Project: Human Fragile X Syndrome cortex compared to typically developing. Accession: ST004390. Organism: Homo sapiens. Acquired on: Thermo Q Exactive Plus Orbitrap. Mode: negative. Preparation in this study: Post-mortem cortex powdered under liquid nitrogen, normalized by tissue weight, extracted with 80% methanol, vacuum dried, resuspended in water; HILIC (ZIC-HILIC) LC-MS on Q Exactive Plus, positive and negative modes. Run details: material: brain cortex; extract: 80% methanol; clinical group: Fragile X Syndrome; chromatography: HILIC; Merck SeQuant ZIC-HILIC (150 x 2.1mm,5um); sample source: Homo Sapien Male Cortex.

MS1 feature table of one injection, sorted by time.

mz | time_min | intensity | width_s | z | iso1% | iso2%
103.998 | 5.65 | 3.3e4 | 78 | - | - | -
507.146 | 5.66 | 1.3e5 | 23 | - | - | -
351.056 | 5.66 | 3.3e4 | 19 | - | - | -
182.048 | 5.68 | 6.5e4 | 21 | - | - | -
486.167 | 5.68 | 5.1e4 | 17 | - | - | -
128.025 | 5.68 | 3.9e4 | 6 | - | - | -
128.019 | 5.68 | 3.7e4 | 14 | - | - | -
97.149 | 5.68 | 3.6e4 | 17 | - | - | -
365.050 | 5.68 | 3.5e4 | 26 | - | - | -
498.340 | 5.68 | 3.4e4 | 21 | - | - | -
78.965 | 5.68 | 3.3e4 | 14 | - | - | -
302.060 | 5.68 | 3.1e4 | 11 | - | - | -
323.118 | 5.68 | 4.9e4 | 24 | - | - | -
129.031 | 5.70 | 1.1e5 | 20 | - | - | -
230.114 | 5.70 | 7.7e4 | 40 | - | - | -
918.485 | 5.70 | 6.8e4 | 6 | - | - | -
131.034 | 5.70 | 5.9e4 | 13 | - | - | -
118.040 | 5.70 | 5.3e4 | 6 | - | - | -
141.091 | 5.70 | 5.3e4 | 117 | - | - | -
189.131 | 5.70 | 5.0e4 | 144 | - | - | -
130.050 | 5.70 | 4.3e4 | 66 | - | - | -
267.089 | 5.70 | 2.0e5 | 21 | - | - | -
573.111 | 5.70 | 9.1e4 | 22 | 1 | 23 | -
121.028 | 5.72 | 3.2e5 | 84 | - | - | -
128.029 | 5.72 | 1.4e5 | 9 | - | - | -
307.053 | 5.72 | 3.8e4 | 33 | - | - | -
127.987 | 5.72 | 3.7e4 | 13 | - | - | -
176.056 | 5.75 | 3.3e5 | 21 | - | - | -
322.114 | 5.75 | 2.9e5 | 22 | - | - | -
237.091 | 5.75 | 4.1e4 | 17 | - | - | -
201.113 | 5.75 | 4.0e4 | 19 | - | - | -
161.045 | 5.75 | 3.9e4 | 14 | - | - | -
804.239 | 5.75 | 3.4e4 | 11 | - | - | -
307.084 | 5.75 | 3.4e4 | 7 | - | - | -
590.196 | 5.75 | 6.9e4 | 23 | - | - | -
467.086 | 5.75 | 3.5e4 | 29 | - | - | -
558.140 | 5.77 | 1.5e5 | 24 | 1 | 18 | -
425.112 | 5.77 | 1.2e5 | 22 | - | - | -
825.219 | 5.77 | 8.8e4 | 19 | - | - | -
89.050 | 5.77 | 8.1e4 | 24 | - | - | -
